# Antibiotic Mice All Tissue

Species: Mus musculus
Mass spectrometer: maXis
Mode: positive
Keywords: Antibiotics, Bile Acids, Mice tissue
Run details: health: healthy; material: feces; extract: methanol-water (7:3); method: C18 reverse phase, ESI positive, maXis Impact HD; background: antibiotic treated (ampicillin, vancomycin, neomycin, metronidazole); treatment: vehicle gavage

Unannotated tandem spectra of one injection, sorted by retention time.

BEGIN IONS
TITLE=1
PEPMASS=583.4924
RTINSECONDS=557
505.3668 3
504.3656 3
404.3119 3
352.2395 5
300.1433 11
299.1399 100
287.1991 3
286.1324 17
273.1870 3
271.1479 3
227.1191 3
225.1612 4
221.1504 7
209.1391 5
207.1166 2
203.1455 2
201.1648 3
195.1190 3
193.1102 2
185.1295 4
184.1250 3
175.1472 4
173.1298 2
171.1168 3
169.0988 2
167.1048 2
165.0930 4
160.0942 3
159.1183 7
147.1152 4
145.0999 5
135.1178 3
133.1019 2
131.0859 2
119.0891 3
109.0990 2
END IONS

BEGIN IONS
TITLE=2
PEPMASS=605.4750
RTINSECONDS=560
605.4796 100
323.2481 3
322.2473 9
321.2354 21
321.1426 4
309.2331 3
308.2285 18
307.2234 59
293.2262 4
266.2511 3
195.0917 3
184.0763 3
149.0951 3
137.1339 6
124.1154 3
121.0972 5
109.0673 3
END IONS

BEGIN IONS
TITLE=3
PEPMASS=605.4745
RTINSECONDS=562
605.4745 100
377.2724 2
369.0527 2
361.2464 2
323.2454 3
322.2443 7
321.2383 26
309.1284 3
308.2274 16
307.2224 56
307.1377 2
305.2333 2
286.2098 2
280.1507 2
236.2122 4
218.1911 2
217.1949 4
175.1062 3
165.0896 2
139.0267 2
137.0602 2
133.1060 2
109.1042 3
97.1032 2
END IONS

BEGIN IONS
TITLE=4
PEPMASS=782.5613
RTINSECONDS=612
779.5003 5
642.4599 4
613.4753 4
585.1597 5
504.1380 4
447.1136 5
446.1340 5
424.3849 5
408.3631 4
374.1030 5
361.0310 6
358.0685 9
357.0641 16
356.0770 8
356.0325 4
355.0699 4
300.0662 5
299.0593 7
228.1366 4
226.0775 5
223.0519 4
193.1231 4
191.1091 5
185.0842 5
184.0725 100
133.0998 6
132.0993 8
128.0417 7
124.9948 8
93.0752 6
89.0593 5
END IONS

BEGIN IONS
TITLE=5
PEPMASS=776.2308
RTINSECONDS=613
503.1073 9
481.9875 7
445.1145 13
430.0932 15
429.0974 25
415.0347 8
374.1002 8
373.0947 14
372.0986 24
371.1016 67
361.0293 13
360.0297 16
359.0261 39
357.0688 21
356.0743 36
355.0694 100
339.2821 6
337.2874 6
300.0627 18
299.0612 44
297.0786 17
287.0134 7
286.0134 6
285.0071 28
281.0486 17
264.0905 9
227.0430 6
225.0467 6
224.0731 13
223.0603 44
167.0525 10
157.1232 9
149.0425 9
147.0621 6
133.0831 10
102.0604 6
END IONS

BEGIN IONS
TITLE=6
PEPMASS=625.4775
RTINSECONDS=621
625.4730 6
623.4724 6
623.0323 41
622.0214 100
558.0161 6
541.0021 7
540.0005 14
475.9982 4
455.9881 10
441.1306 4
433.1992 5
413.9761 6
399.2411 5
331.9554 6
291.9313 5
289.9443 5
282.2893 5
259.1704 5
250.9053 5
121.1015 8
END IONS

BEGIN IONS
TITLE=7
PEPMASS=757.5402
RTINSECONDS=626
755.5443 10
738.5067 11
737.4993 21
679.4734 18
622.4183 10
621.4151 26
594.4611 23
593.4518 83
564.3886 10
563.3780 29
505.3269 25
487.3247 12
448.2981 11
447.2916 56
389.2493 27
351.2209 9
349.2584 10
331.2116 20
313.1979 13
291.2183 26
273.1870 10
255.1587 13
233.1742 58
215.1455 11
206.1359 13
186.1250 42
184.0733 78
175.1330 76
159.1377 20
157.1210 45
147.0992 12
133.0889 12
117.0898 100
115.0758 38
99.0792 9
87.0393 9
END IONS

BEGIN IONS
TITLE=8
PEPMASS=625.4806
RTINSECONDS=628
625.4734 6
623.4750 8
623.0336 34
622.0284 100
558.0057 7
541.0005 5
539.9950 7
477.9840 13
415.9709 4
415.1903 4
413.9684 4
395.9686 4
341.3058 4
335.1871 4
331.9514 8
330.1914 5
292.9281 6
289.9368 7
256.9127 4
203.0725 4
184.0816 4
137.1367 4
128.9971 4
128.9576 5
123.1183 4
END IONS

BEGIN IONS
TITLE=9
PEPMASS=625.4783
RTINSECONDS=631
623.3690 6
623.0377 40
622.0348 100
621.9354 7
541.0018 8
540.0062 13
511.1379 7
478.9955 8
477.9852 12
476.9949 6
455.9978 8
356.0628 11
253.9333 6
123.0461 6
109.1030 6
END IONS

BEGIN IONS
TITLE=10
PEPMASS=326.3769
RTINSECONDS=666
326.3791 76
265.1155 6
187.2222 9
186.2234 100
186.1955 11
184.1949 7
177.0586 5
END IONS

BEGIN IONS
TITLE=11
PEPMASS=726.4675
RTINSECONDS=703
704.4526 1
688.4505 3
687.4374 10
686.4390 50
686.3487 2
685.4359 100
685.3097 3
684.9650 1
663.9286 1
607.3922 2
251.9213 2
207.9534 1
190.9234 1
162.9997 1
162.0428 1
END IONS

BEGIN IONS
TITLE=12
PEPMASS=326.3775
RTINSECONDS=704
326.3766 100
187.2262 10
186.2223 72
184.2041 9
140.0710 2
END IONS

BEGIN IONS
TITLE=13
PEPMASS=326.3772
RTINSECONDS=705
326.3774 94
187.2230 11
186.2226 100
186.1861 3
184.2074 19
135.0066 2
END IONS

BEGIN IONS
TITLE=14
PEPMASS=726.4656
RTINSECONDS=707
726.4559 2
690.7419 1
688.4423 1
687.4372 12
686.4378 42
686.3171 1
685.4320 100
685.3256 3
663.4652 2
607.2872 1
496.2673 1
399.1989 1
270.9777 1
218.9147 1
216.9251 2
158.9630 1
128.0833 1
END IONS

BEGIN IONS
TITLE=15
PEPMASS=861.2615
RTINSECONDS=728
861.2642 100
859.6002 21
859.2712 8
853.5700 11
795.5353 12
641.4316 11
621.4296 11
587.5428 10
583.8955 8
583.3977 10
554.3687 15
525.8545 12
525.3518 14
497.3256 9
496.8242 8
467.8069 9
467.3166 9
438.7889 9
438.2863 22
409.2653 10
389.2476 7
380.2471 7
363.9080 9
302.2103 7
291.2183 8
267.1761 15
248.1613 13
247.8312 20
244.1635 15
226.9471 24
215.1432 10
175.1292 14
157.1216 21
117.0909 8
115.0776 12
99.0790 8
END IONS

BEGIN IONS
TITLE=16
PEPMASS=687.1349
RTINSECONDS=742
687.1376 100
685.4271 25
680.4537 10
679.4623 24
621.4200 17
619.4213 6
563.3782 12
545.3709 6
525.3467 7
506.3308 6
505.3319 20
503.3150 8
496.3326 8
467.8051 14
467.3042 13
447.2917 23
438.7965 8
438.2834 13
409.7727 8
409.2579 18
389.2451 14
380.7498 7
380.2368 15
351.2204 13
305.8657 6
302.2035 8
273.1865 9
267.1741 14
244.1639 14
233.1712 16
215.1441 19
186.1237 22
175.1376 7
157.1264 7
157.1033 20
117.0891 10
END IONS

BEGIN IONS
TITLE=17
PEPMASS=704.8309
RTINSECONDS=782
679.4609 34
621.4286 28
564.3721 19
563.3724 24
554.8733 20
525.3513 24
505.3382 51
503.3140 27
496.3261 28
467.3169 39
466.8055 19
447.2913 59
438.2853 35
430.9059 21
409.7664 30
409.2736 44
389.2491 55
380.2504 100
371.2379 19
362.9228 37
313.1977 35
305.8710 25
302.2080 25
273.1879 48
247.8319 29
244.1688 50
233.1635 27
228.8213 23
226.9520 81
215.1430 59
206.1407 36
186.1257 52
175.1325 48
157.1020 22
117.0895 53
115.0760 30
END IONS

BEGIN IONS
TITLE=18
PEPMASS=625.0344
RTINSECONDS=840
623.0325 27
622.0316 100
559.0158 1
558.0167 4
541.0080 3
540.0055 16
496.0121 1
477.9873 10
475.9917 4
457.9902 1
456.9842 2
455.9887 4
415.9764 4
413.9817 3
395.9619 1
394.9655 1
393.9663 4
353.9584 2
352.9417 1
351.9586 2
331.9505 5
309.9520 1
291.9415 1
290.9312 1
290.0120 1
289.9400 2
287.9500 2
267.9392 1
248.9761 2
END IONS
